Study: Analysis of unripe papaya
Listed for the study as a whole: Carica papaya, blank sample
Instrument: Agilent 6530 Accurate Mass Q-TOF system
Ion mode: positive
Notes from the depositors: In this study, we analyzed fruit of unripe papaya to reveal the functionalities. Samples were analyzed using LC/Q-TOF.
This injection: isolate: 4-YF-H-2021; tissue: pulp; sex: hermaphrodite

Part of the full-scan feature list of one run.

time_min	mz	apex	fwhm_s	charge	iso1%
1.56	470.272	3.9e3	8	-	-
1.58	308.218	4.5e3	8	-	-
1.62	272.952	4.1e3	7	-	-
1.63	252.165	4.0e3	6	-	-
1.63	128.025	1.8e4	7	-	-
1.63	284.031	4.1e3	6	-	-
1.63	224.990	2.9e4	5	-	-
1.63	183.964	1.6e4	5	-	-
1.63	68.983	1.2e4	6	-	-
1.63	239.967	1.1e4	4	-	-
1.63	83.035	4.3e3	6	-	-
1.64	127.024	9.3e4	7	-	-
1.64	168.050	5.1e4	7	-	-
1.64	111.010	3.5e4	7	-	-
1.64	241.004	2.3e4	6	-	-
1.64	413.213	1.7e4	8	1	22
1.64	185.065	1.3e4	6	-	-
1.64	282.031	1.1e4	5	-	-
1.64	243.003	7.5e3	5	-	-
1.64	382.929	6.2e3	5	-	-
1.64	151.035	9.2e4	7	1	18
1.64	125.986	3.3e4	6	-	-
1.64	265.016	2.0e4	5	-	-
1.64	143.001	1.8e4	7	1	9
1.64	129.022	1.4e4	7	-	-
1.64	66.020	1.4e4	6	-	-
1.64	268.950	7.2e3	6	-	-
1.64	256.975	5.0e3	4	-	-
1.64	296.947	5.0e3	6	-	-
1.64	283.032	4.3e3	5	-	-
1.64	114.987	4.1e3	6	-	-
1.65	110.009	1.8e5	7	-	-
1.65	223.989	9.2e4	5	-	-
1.65	182.963	5.2e4	5	-	-
1.65	112.007	3.6e4	7	1	7
1.65	251.160	3.3e4	7	1	12
1.65	225.987	3.0e4	5	1	20
1.65	198.940	1.9e4	5	1	15
1.65	170.050	9.0e3	6	-	-
1.65	242.004	8.8e3	6	-	-
1.65	268.947	8.2e3	5	-	-
1.65	266.017	7.3e3	5	-	-
1.65	267.015	6.3e3	5	1	26
1.65	384.927	5.4e3	5	-	-
1.65	312.922	4.6e3	5	-	-
1.65	184.961	1.7e4	5	-	-
1.65	67.021	3.9e3	6	-	-
1.66	84.960	2.8e4	7	-	-
1.66	169.052	1.1e4	4	-	-
1.66	255.939	9.9e3	7	-	-
1.66	214.914	7.3e3	7	-	-
1.66	270.947	4.4e3	6	-	-
1.69	293.182	1.2e4	7	-	-
1.70	131.129	2.2e4	6	-	-
1.72	158.966	6.7e3	4	1	9
1.73	471.220	6.5e3	2	1	23
1.74	326.127	3.8e4	3	1	16
1.74	309.166	3.0e4	4	1	15
1.74	147.112	2.5e4	4	1	7
1.74	471.216	6.5e3	4	-	-
1.74	246.098	5.1e3	4	-	-
1.74	264.105	5.0e3	2	-	-
1.75	218.104	9.3e3	3	2	25
1.75	130.087	7.8e3	4	1	10
1.75	291.154	5.4e3	4	1	18
1.75	264.108	5.0e3	3	-	-
1.75	318.130	1.4e4	4	-	-
1.75	218.101	1.2e4	3	2	20
1.75	310.165	4.4e3	2	-	-
1.75	164.073	1.8e4	4	-	-
1.75	337.169	1.5e4	4	1	22
1.75	156.075	1.1e4	2	-	-
1.76	156.077	9.7e3	3	-	-
1.76	300.119	6.2e3	3	1	15
1.76	175.118	6.6e4	3	1	8
1.76	351.211	1.1e4	7	1	18
1.76	308.115	9.1e3	3	-	-
1.76	102.055	5.3e3	4	-	-
1.77	319.158	6.1e3	2	-	-
1.77	189.158	4.2e4	4	1	11
1.77	342.137	6.8e3	4	-	-
1.78	347.120	5.0e3	3	1	16
1.79	302.062	1.6e4	7	-	-
1.79	213.073	9.7e3	6	1	8
1.79	375.124	7.3e3	6	1	19
1.79	320.863	6.9e3	3	1	22
1.80	251.029	1.1e4	4	1	10
1.82	878.577	5.9e3	3	-	-
1.82	442.793	5.4e3	3	-	-
1.82	206.884	7.1e4	3	1	3
1.82	542.728	6.9e4	3	1	8
1.82	458.767	4.7e4	3	1	6
1.82	626.689	1.7e4	3	1	11
1.82	710.652	9.8e3	3	1	12
1.82	526.754	7.7e3	3	-	-
1.82	274.871	7.3e3	4	-	-
1.82	880.578	5.9e3	2	-	-
1.82	796.614	5.5e3	2	-	-
1.82	962.538	4.2e3	3	1	51
1.83	290.845	1.5e5	3	1	3
1.83	122.924	1.1e5	4	1	1
1.83	374.806	1.3e4	3	1	6
1.83	546.725	8.2e3	3	1	8
1.83	794.616	6.3e3	3	-	-
1.83	294.842	5.0e3	3	-	-
1.83	462.764	4.1e3	3	-	-
1.83	374.898	4.4e3	4	-	-
1.84	218.041	4.9e3	4	-	-
1.85	460.850	1.6e4	2	-	-
1.85	628.773	1.6e4	2	-	-
1.85	630.773	8.3e3	2	1	13
1.85	622.906	4.4e3	2	1	23
1.85	292.931	3.3e4	2	1	6
1.85	376.892	1.9e4	2	1	9
1.85	538.944	9.3e3	2	1	21
1.85	462.849	5.2e3	2	1	11
1.85	454.983	1.4e4	2	1	14
1.85	546.899	6.6e3	1	1	16
1.86	208.971	1.1e5	2	1	5
1.86	380.092	1.2e4	5	-	-
1.86	462.938	7.1e3	2	-	-
1.86	314.002	6.8e3	2	-	-
1.86	336.948	5.1e3	5	-	-
1.86	624.990	4.5e3	2	-	-
1.86	289.078	4.4e3	3	-	-
1.86	371.023	5.6e4	2	1	13
1.86	378.979	5.4e4	1	1	11
1.86	262.067	4.0e4	3	1	10
1.86	222.987	1.1e4	2	-	-
1.86	392.995	6.9e3	1	-	-
1.86	548.986	5.9e3	1	1	17
1.86	711.037	5.2e3	1	-	-
1.86	484.009	4.1e3	2	-	-
1.86	555.048	3.9e3	2	1	20
1.87	541.031	2.8e4	1	1	18
1.87	385.038	6.3e3	1	1	23
1.87	703.083	6.6e3	2	1	30
1.88	171.015	4.7e4	2	1	6
1.88	276.046	2.6e4	2	-	-
1.88	185.031	2.0e4	2	-	-
1.88	222.028	1.3e4	2	-	-
1.88	298.992	5.8e3	2	-	-
1.88	162.074	4.4e3	9	-	-
1.88	333.068	3.9e5	2	1	11
1.88	347.083	4.7e4	2	1	13
1.88	304.077	1.4e4	1	1	11
1.88	665.128	9.3e3	2	1	33
1.88	189.140	5.2e3	1	-	-
1.88	304.142	4.5e3	1	-	-
1.88	337.170	2.9e4	2	1	16
1.88	326.126	1.7e4	2	1	16
1.88	317.091	7.2e3	3	-	-
1.89	224.111	3.8e4	2	1	12
1.89	342.137	1.9e4	3	1	15
1.89	206.100	1.0e4	3	1	11
1.89	318.125	5.6e3	2	-	-
1.90	87.055	4.5e4	4	-	-
1.90	74.024	1.0e4	5	-	-
1.90	202.070	7.6e3	7	-	-
1.90	393.088	6.1e3	5	1	18
1.90	133.060	6.3e5	4	-	-
1.90	184.072	5.2e4	5	-	-
1.90	116.034	3.4e4	4	-	-
1.90	220.080	9.4e4	7	1	9
1.90	611.185	9.8e3	4	-	-
1.90	88.041	7.5e3	5	-	-
1.90	905.288	3.9e3	4	1	58
1.91	134.058	4.0e4	5	1	16
1.91	643.133	6.3e3	4	1	29
1.91	298.118	4.2e3	2	-	-
1.91	238.090	4.8e4	6	1	11
1.91	84.044	1.4e4	6	-	-
1.92	130.049	2.1e5	5	1	6
1.92	250.092	1.2e4	3	-	-
1.92	242.067	4.6e3	7	-	-
1.92	612.187	4.2e3	4	-	-
1.92	147.075	3.7e5	5	-	-
1.92	277.101	3.5e5	6	1	13
1.92	218.065	7.5e3	5	-	-
1.92	258.108	7.2e3	5	-	-
1.92	194.043	4.8e3	3	-	-
1.92	295.112	1.6e6	7	1	12
1.93	259.091	2.0e5	7	1	12
1.93	211.070	3.0e4	7	1	14
1.93	120.065	1.0e4	5	1	7
1.94	250.098	1.2e4	2	-	-
1.95	309.128	1.2e6	7	-	-
1.95	234.096	2.3e4	7	-	-
1.95	200.052	5.3e3	6	-	-
1.95	298.111	4.2e3	3	-	-
1.95	265.102	3.3e4	6	-	-
1.95	225.086	7.4e3	7	-	-
1.95	282.586	6.3e3	5	-	-
1.95	256.084	5.6e3	7	-	-
1.95	194.077	4.1e3	3	-	-
1.96	291.117	9.6e4	7	-	-
1.96	273.105	4.8e4	7	-	-
1.96	311.129	3.6e4	7	-	-
1.96	252.106	2.9e4	7	-	-
1.96	400.143	3.9e3	5	-	-
1.96	231.099	3.9e3	8	-	-
1.96	247.090	1.1e4	6	-	-
1.96	283.115	8.0e3	5	-	-
1.96	290.076	7.4e3	3	-	-
1.96	228.086	4.3e3	7	-	-
1.97	274.104	9.2e3	4	-	-
1.97	241.077	6.0e3	11	-	-
1.97	418.152	5.0e3	5	1	22
1.97	212.083	4.1e3	3	-	-
1.97	475.174	8.4e4	4	-	-
1.97	230.100	1.5e4	6	-	-
1.97	266.122	2.2e6	6	1	12
1.97	248.111	2.9e5	5	1	12
1.97	310.126	2.1e5	7	-	-
1.97	148.063	6.2e4	5	-	-
1.97	476.166	3.6e4	4	1	22
1.97	279.117	3.2e4	4	-	-
1.97	246.096	6.2e3	7	-	-
1.98	264.106	1.9e4	5	-	-
1.98	446.183	8.6e3	3	1	19
1.98	261.099	6.2e3	10	-	-
1.98	428.173	6.0e3	8	-	-
1.98	293.112	4.8e3	3	-	-
1.98	269.126	4.7e3	4	-	-
1.99	282.115	6.2e4	6	-	-
1.99	637.225	6.9e3	2	-	-
1.99	805.177	6.1e3	3	-	-
1.99	638.218	4.3e3	3	1	31
1.99	149.065	4.1e3	3	-	-
2.00	381.077	8.6e4	3	1	14
2.00	490.173	1.6e4	3	1	23
2.00	328.105	5.5e3	4	-	-
2.00	457.164	4.2e3	9	-	-
2.00	292.108	2.6e4	5	1	17
2.00	261.037	8.6e3	6	-	-
2.00	523.201	5.4e3	1	-	-
2.00	361.151	2.1e4	2	-	-
2.00	543.128	1.2e4	2	1	26
2.00	129.065	5.2e3	5	-	-
2.00	705.192	3.9e3	1	-	-
2.01	365.103	6.3e3	8	-	-
2.01	704.208	5.7e3	5	2	68
2.02	522.201	2.5e4	2	-	-
2.02	361.152	2.5e4	4	-	-
2.02	326.116	1.3e4	5	-	-
2.02	134.055	1.2e4	2	-	-
2.02	526.165	6.1e3	6	-	-
2.02	128.067	5.0e3	7	-	-
2.02	712.197	4.9e3	5	-	-
2.02	236.112	8.1e4	4	1	10
2.02	219.025	3.5e4	9	-	-
2.02	99.044	1.1e4	7	-	-
2.02	696.220	1.0e4	5	2	67
2.02	383.079	9.2e3	6	1	17
2.02	128.042	7.3e3	4	-	-
2.02	280.113	7.1e3	2	-	-
2.02	533.154	6.8e3	3	1	22
2.02	229.077	6.4e3	3	-	-
2.02	400.141	5.5e3	5	-	-
2.02	684.250	4.5e3	3	1	32
2.02	144.065	4.4e3	16	-	-
2.02	289.090	3.5e4	4	-	-
2.02	525.162	1.6e4	6	2	50
2.02	271.080	1.6e4	3	1	17
2.02	97.028	1.4e4	7	1	8
2.02	218.101	1.1e4	4	-	-
2.02	168.065	5.0e3	7	-	-
2.03	145.049	6.6e4	8	1	7
2.03	198.096	4.2e4	9	-	-
2.03	204.085	2.1e4	5	-	-
2.03	253.069	6.5e3	2	-	-
2.03	109.028	4.9e3	7	-	-
2.03	367.168	4.2e3	5	-	-
2.03	446.182	4.1e3	2	-	-
2.03	138.054	4.2e5	5	-	-
2.03	127.038	1.0e5	7	-	-
2.03	177.061	2.1e4	5	-	-
2.03	541.140	7.2e3	6	2	46
2.03	181.087	7.0e3	5	-	-
2.03	274.090	5.9e3	1	-	-
2.04	85.029	4.6e4	9	1	5
2.04	307.102	1.0e4	2	-	-
2.04	160.096	7.3e3	5	-	-
2.04	115.039	7.1e3	9	-	-
2.04	69.034	1.8e4	7	-	-
2.04	186.075	6.7e3	10	-	-
2.04	370.082	4.6e3	7	2	34
2.05	180.086	8.1e4	8	-	-
2.05	203.051	6.9e3	13	-	-
2.05	519.175	4.3e3	5	1	29
2.05	139.057	3.1e4	5	-	-
2.05	354.107	1.4e4	8	2	42
2.05	117.072	9.3e3	5	-	-
2.05	805.177	6.9e3	4	-	-
2.05	323.142	6.1e3	6	-	-
2.05	163.059	3.9e4	8	-	-
2.05	61.040	4.2e3	5	-	-
2.06	348.069	1.0e4	6	-	-
2.06	362.095	6.9e3	8	2	28
2.06	116.070	1.3e5	5	-	-
2.07	273.086	2.2e4	1	-	-
2.07	290.084	1.1e4	5	-	-
2.07	273.582	7.6e3	9	1	19
2.07	383.085	5.7e3	1	-	-
2.07	70.065	2.3e4	6	-	-
2.07	260.110	1.3e4	5	-	-
2.07	281.070	8.6e3	7	2	31
2.07	177.109	8.2e3	5	-	-
2.08	463.065	4.7e3	9	1	37
2.08	363.113	3.9e3	3	2	37
2.09	175.107	6.5e5	5	1	8
2.09	278.122	5.5e4	6	-	-
2.09	112.075	2.0e4	5	1	8
2.09	337.159	5.8e5	8	1	15
2.09	319.149	5.9e4	8	-	-
2.09	282.089	2.4e4	4	-	-
2.09	192.055	2.0e4	9	1	24
2.09	290.079	1.1e4	6	-	-
2.09	301.138	9.0e3	7	-	-
2.09	292.102	4.5e3	4	-	-
2.10	129.101	7.1e3	5	-	-
2.10	349.206	4.4e3	4	-	-
2.10	131.117	3.1e4	4	1	8
2.10	200.045	1.2e4	8	2	14
2.10	134.076	7.1e3	3	-	-
2.10	297.135	1.1e4	10	-	-
2.10	320.152	8.9e3	5	-	-
2.10	282.587	7.6e3	9	-	-
2.10	415.051	4.6e3	6	1	23
2.11	253.116	1.3e4	8	-	-
2.11	192.556	6.1e3	8	-	-
2.11	283.104	5.2e3	3	-	-
2.11	275.158	5.0e3	5	-	-
2.11	293.170	7.0e4	7	1	14
2.11	183.050	1.1e4	11	-	-
2.11	481.075	7.8e3	10	-	-
2.11	114.091	6.8e3	5	-	-
2.11	205.081	4.8e3	3	-	-
2.15	296.131	8.0e4	6	-	-
2.15	193.064	5.4e3	3	-	-
2.16	150.078	1.3e4	4	1	10
2.16	310.122	1.0e4	1	1	20
2.17	307.149	2.1e4	6	1	17
2.18	282.093	1.0e4	2	-	-
2.18	310.126	1.0e4	3	-	-
2.18	242.087	5.9e3	8	-	-
2.19	174.076	1.9e4	5	-	-
2.19	249.048	6.6e3	2	-	-
2.22	351.175	4.6e3	8	-	-
2.23	141.958	5.0e3	8	-	-
2.24	368.155	1.3e4	6	1	20
2.27	262.129	1.9e5	4	1	13
2.27	388.612	6.2e3	5	1	22
2.27	232.117	4.7e3	4	-	-
2.27	280.139	6.7e5	4	1	12
2.27	216.122	2.1e4	4	-	-
2.27	410.164	1.2e4	4	-	-
2.27	469.132	9.6e3	3	2	37
2.27	177.036	8.3e3	3	-	-
2.27	176.092	8.2e3	3	-	-
2.27	277.099	5.7e3	2	-	-
2.27	118.086	1.2e5	3	1	7
2.27	307.084	1.6e4	5	2	26
2.27	234.131	4.8e3	3	-	-
2.28	72.081	4.8e4	3	1	5
2.28	410.171	1.1e4	2	-	-
2.28	242.138	1.1e4	3	1	17
2.28	130.088	9.6e3	3	-	-
2.28	177.039	9.1e3	2	-	-
2.28	200.127	8.6e3	3	-	-
2.28	189.122	5.0e3	6	-	-
2.28	226.072	4.2e3	5	-	-
2.28	613.162	4.1e3	4	-	-
2.28	240.074	4.0e3	5	-	-
2.28	256.125	2.8e4	3	1	17
2.28	308.092	2.1e4	2	-	-
2.28	388.109	2.0e4	5	1	18
2.28	250.127	1.5e4	5	-	-
2.28	314.091	1.4e4	3	1	19
2.28	469.138	1.1e4	3	-	-
2.28	244.120	8.6e3	3	-	-
2.28	294.120	6.3e3	3	-	-
2.28	218.139	5.8e3	2	-	-
2.28	219.102	4.8e3	1	-	-
2.28	775.211	4.3e3	3	-	-
2.29	470.144	1.0e4	3	-	-
2.29	146.092	4.4e3	3	-	-
2.29	379.107	4.0e3	2	-	-
2.29	229.976	7.1e3	3	-	-
2.29	369.013	6.9e3	3	-	-
2.29	446.148	4.5e3	4	-	-
2.29	306.998	4.0e3	2	-	-
2.29	274.093	1.1e5	5	1	13
2.30	291.020	1.9e4	16	1	24
2.30	227.147	1.2e4	5	-	-
2.30	206.067	8.9e3	6	-	-
2.30	321.963	8.2e3	12	-	-
2.32	198.097	1.0e4	33	1	12
2.32	238.074	8.3e3	3	-	-
2.32	296.125	6.0e3	3	-	-
